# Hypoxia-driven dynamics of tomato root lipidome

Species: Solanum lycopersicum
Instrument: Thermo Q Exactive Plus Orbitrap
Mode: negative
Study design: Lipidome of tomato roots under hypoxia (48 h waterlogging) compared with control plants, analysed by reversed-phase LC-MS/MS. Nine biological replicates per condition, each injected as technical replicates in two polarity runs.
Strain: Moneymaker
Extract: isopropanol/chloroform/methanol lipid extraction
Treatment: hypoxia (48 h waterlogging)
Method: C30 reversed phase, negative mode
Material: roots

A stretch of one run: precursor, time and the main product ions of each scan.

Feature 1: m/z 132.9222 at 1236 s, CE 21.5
115.9193   100
132.9221   19
100.9321   6
116.9195   4

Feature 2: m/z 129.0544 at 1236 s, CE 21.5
99.9240   100
85.0280   98
129.0542   61
67.0137   57

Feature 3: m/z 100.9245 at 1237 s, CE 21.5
100.9246   100
70.9207   7
70.9249   6
96.9572   2

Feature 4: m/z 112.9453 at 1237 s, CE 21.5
68.9942   100

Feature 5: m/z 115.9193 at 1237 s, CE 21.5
115.9193   100
99.9243   10

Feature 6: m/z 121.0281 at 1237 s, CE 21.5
121.0281   100
97.2648   6
58.6754   2
53.9562   2
62.7447   2

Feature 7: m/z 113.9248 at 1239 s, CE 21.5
68.9942   100
69.9976   96
113.9248   85
70.9218   12
97.9298   8
70.9252   4

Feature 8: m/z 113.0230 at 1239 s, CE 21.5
68.9942   100

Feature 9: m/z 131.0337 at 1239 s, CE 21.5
113.9248   100
87.0437   33
99.9243   24
131.0338   20
85.0641   11
71.9962   10
123.9444   10
70.0367   9
63.0275   9

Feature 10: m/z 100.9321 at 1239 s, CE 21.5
100.9321   100
100.9246   33
99.9243   33
100.9441   14

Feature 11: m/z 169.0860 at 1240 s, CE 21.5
125.0958   100
169.0859   44
125.0596   9
57.9645   6
71.0487   6
118.0902   6
125.9749   6

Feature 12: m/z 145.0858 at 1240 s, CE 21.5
115.9193   100
100.9322   46
116.9195   9
69.9836   6
101.9324   5
101.0592   4

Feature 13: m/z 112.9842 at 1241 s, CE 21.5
68.9942   100
112.9842   11

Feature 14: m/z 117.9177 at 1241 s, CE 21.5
99.9243   100
117.9177   34
100.9243   14
101.9227   7

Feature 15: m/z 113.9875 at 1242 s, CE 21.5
68.9942   100
69.9976   80
113.9877   18
97.9299   9

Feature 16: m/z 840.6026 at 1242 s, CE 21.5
158.9744   100
115.9193   38
100.9321   15

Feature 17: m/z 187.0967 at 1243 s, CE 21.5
187.0968   100
125.0958   51
158.8916   29
159.8929   23
142.8969   18
143.8978   14
113.9248   7
99.9246   6
78.9373   4
90.0775   3

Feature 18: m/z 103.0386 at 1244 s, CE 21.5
57.0331   100
103.0383   36
59.0487   30
100.9244   14

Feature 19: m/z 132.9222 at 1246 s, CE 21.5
115.9193   100
132.9221   21
100.9321   7
116.9193   4

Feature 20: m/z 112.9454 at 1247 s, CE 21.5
68.9942   100

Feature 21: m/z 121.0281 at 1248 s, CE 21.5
121.0281   100
71.1909   8
71.1943   3
67.7560   2
94.0283   2
72.8595   2
91.9376   2
117.1959   2
65.6423   2
71.1855   2

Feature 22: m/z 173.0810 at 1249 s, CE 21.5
173.0808   100
111.0801   52
59.0122   11
115.9195   9
116.9273   8
99.9240   7
107.1424   6
78.0027   5
54.9119   5

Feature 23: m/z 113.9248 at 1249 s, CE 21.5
68.9942   100
69.9976   89
113.9249   62
70.9196   8
97.9298   7
70.9238   6

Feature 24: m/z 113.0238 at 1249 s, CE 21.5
68.9942   100

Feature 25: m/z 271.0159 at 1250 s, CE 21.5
112.9841   100
76.0475   9

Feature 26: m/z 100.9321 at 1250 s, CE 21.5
100.9321   100
97.1195   1

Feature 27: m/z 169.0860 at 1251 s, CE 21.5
125.0958   100
169.0860   33
71.0485   9
69.0329   5

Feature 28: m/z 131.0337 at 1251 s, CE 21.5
113.9247   100
87.0438   90
99.9242   67

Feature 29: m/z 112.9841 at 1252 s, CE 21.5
68.9942   100
112.9842   10

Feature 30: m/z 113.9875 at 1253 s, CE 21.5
68.9942   100
69.9976   96
113.9876   19
70.9948   13
97.9299   7

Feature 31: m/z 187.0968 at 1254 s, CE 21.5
187.0969   100
125.0958   48
71.0104   12
159.8928   9
158.8922   8
71.0146   7
143.8979   6
142.8969   5
126.0994   4
59.0465   4
140.8869   4

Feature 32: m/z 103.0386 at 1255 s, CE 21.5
57.0331   100
59.0486   39
103.0386   34
81.1050   17
100.9250   15

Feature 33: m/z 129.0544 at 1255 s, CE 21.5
85.0279   100
91.9291   79
60.9009   71

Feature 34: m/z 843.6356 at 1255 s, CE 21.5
561.5172   100
596.8974   99
452.0837   95
371.4380   83

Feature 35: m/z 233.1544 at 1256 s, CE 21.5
233.1543   100
188.9420   3
103.8478   2
159.0648   2
94.9796   2

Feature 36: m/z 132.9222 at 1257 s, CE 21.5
115.9193   100
132.9222   18
100.9321   6
70.8873   5
116.9194   4

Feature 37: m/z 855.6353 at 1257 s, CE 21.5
219.1640   100
855.6328   75
246.2719   41
279.2320   40
684.0077   37
214.8911   36
361.8224   35
503.2042   34
487.2161   33
130.0053   28

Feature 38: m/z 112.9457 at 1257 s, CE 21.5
68.9942   100

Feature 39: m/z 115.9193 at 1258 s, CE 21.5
115.9193   100
99.9243   12

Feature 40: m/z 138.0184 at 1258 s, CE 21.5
138.0184   100
108.0201   9
101.8838   4
69.0838   4
53.9780   4

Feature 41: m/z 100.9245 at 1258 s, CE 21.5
100.9322   100
99.9243   34
100.9246   33
101.0228   2

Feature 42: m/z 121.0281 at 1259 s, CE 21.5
121.0281   100
69.2812   41
97.2676   5
68.1914   2
56.4673   2

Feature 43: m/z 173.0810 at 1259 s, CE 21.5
173.0811   100
111.0801   63
116.9275   12
145.0860   8
54.9380   7
69.0665   7

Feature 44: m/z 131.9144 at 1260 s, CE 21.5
115.9193   100
70.5333   22
99.9243   9
100.9320   7

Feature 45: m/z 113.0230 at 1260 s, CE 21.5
68.9942   100

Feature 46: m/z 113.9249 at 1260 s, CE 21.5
68.9942   100
69.9976   91
113.9248   58
97.9297   7

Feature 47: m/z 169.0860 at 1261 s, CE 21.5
125.0958   100
169.0864   28
97.0641   8
123.0796   5
56.0571   4
55.9800   4

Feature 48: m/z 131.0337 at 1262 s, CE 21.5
113.9248   100
87.0433   49
99.9241   49
85.0642   31
55.0398   15

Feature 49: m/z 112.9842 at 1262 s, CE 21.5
68.9942   100
112.9842   10

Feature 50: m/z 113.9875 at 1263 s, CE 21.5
68.9942   100
69.9976   99
113.9877   20
69.9309   15
69.9266   14
97.9298   8

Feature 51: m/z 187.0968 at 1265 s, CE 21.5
187.0967   100
125.0959   50
71.0457   17
159.8922   17
158.8917   15
143.8972   9
142.8971   7
99.9241   5
115.9193   4
126.0995   4

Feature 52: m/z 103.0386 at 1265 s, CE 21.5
57.0330   100
103.0387   29
59.0488   23

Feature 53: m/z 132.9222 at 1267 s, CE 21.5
115.9193   100
132.9221   20
100.9322   5
116.9194   5

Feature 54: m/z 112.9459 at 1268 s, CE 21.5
68.9942   100

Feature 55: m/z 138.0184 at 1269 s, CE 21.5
138.0183   100
108.0201   9
129.1726   4

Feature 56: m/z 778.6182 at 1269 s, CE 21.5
112.9842   100
68.9942   14

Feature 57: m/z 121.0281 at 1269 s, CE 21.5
121.0281   100
94.0280   3
89.0831   3
112.8675   2

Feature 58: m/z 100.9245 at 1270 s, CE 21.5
100.9246   100
71.1899   8
71.1938   5

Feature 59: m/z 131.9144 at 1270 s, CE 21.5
115.9193   100
99.9242   10

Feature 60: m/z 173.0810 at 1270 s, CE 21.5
173.0810   100
111.0802   53
70.9795   42
99.9243   19
116.9272   17
59.0120   13
129.8774   9
139.9538   7
51.9756   6

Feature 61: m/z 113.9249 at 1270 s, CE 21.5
68.9942   100
69.9976   95
113.9249   82
70.9207   11
97.9300   9

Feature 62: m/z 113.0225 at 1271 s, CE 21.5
68.9942   100

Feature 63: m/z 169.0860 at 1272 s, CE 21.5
125.0957   100
169.0860   34
125.0589   11
71.0488   7
97.0646   6
96.0778   5
78.9686   5

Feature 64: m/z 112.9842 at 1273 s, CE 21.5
68.9942   100
112.9842   10

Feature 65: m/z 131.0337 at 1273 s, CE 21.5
113.9249   100
99.9242   40
87.0437   35
85.0642   21
131.0337   21

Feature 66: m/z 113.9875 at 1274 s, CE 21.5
68.9942   100
69.9976   83
113.9875   17
97.9298   9
71.0801   9

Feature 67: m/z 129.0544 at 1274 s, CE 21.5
85.0279   100
99.9246   60
84.9370   56
94.9043   43
95.9990   43

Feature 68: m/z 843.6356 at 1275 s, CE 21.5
70.3834   100
255.6382   14
292.1678   13
133.3392   13
187.2472   12
190.3105   12
303.8468   12
67.7496   11
111.4471   11

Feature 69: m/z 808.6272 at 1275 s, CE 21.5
112.9842   100
68.9943   10

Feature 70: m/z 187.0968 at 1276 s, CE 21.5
187.0967   100
125.0958   45
159.8930   25
158.8914   19
143.8977   14
142.8970   14
71.0428   11
71.0471   9
99.9248   4
147.0247   4
53.0789   3

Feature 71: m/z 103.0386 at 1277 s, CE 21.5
57.0332   100
103.0386   30
59.0487   26
100.9247   23

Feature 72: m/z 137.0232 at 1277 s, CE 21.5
137.0231   100
93.0333   92
93.0441   51
82.8911   19

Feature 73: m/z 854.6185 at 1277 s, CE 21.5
158.9743   100
115.9193   34
100.9321   17

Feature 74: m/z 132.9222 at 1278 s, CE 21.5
115.9193   100
132.9221   19
100.9320   5
